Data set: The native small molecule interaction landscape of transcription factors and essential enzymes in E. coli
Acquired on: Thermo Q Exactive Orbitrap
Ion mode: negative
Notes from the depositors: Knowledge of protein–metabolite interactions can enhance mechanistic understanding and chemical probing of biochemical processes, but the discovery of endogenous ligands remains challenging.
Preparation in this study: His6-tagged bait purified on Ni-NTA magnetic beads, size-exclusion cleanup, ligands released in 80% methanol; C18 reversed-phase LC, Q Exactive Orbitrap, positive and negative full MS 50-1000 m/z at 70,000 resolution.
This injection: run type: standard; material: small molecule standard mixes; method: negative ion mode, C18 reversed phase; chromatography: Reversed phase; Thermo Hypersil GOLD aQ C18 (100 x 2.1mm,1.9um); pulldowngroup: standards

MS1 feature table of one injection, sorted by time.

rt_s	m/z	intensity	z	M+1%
199	688.949	2.4e4	-	-
199	483.008	2.3e4	-	-
199	294.976	2.2e4	-	-
199	543.012	2.2e4	-	-
199	238.979	2.2e4	-	-
199	295.973	2.1e4	-	-
199	600.917	2.0e4	-	-
199	488.915	2.0e4	-	-
199	213.891	1.9e4	-	-
199	612.966	1.7e4	-	-
200	326.985	1.3e5	-	-
200	280.996	1.0e5	-	-
200	456.943	9.8e4	-	-
200	344.990	9.5e4	-	-
200	396.931	9.4e4	1	20
200	510.919	7.0e4	-	-
200	586.901	6.7e4	-	-
200	341.001	5.9e4	-	-
200	362.988	5.7e4	-	-
200	242.082	5.0e4	-	-
200	474.948	4.9e4	-	-
200	447.060	4.6e4	-	-
200	363.072	4.5e4	-	-
200	368.937	4.0e4	-	-
200	666.876	3.7e4	-	-
200	482.924	3.6e4	-	-
200	493.030	3.6e4	-	-
200	365.070	3.4e4	-	-
200	370.933	3.1e4	-	-
200	265.003	3.1e4	-	-
200	492.946	3.0e4	-	-
200	494.942	3.0e4	-	-
200	291.019	2.7e4	-	-
200	347.171	2.6e4	-	-
200	425.931	2.6e4	-	-
200	498.979	2.4e4	-	-
200	446.953	2.3e4	-	-
200	328.981	2.0e4	-	-
200	610.971	1.9e4	-	-
200	205.003	1.8e4	-	-
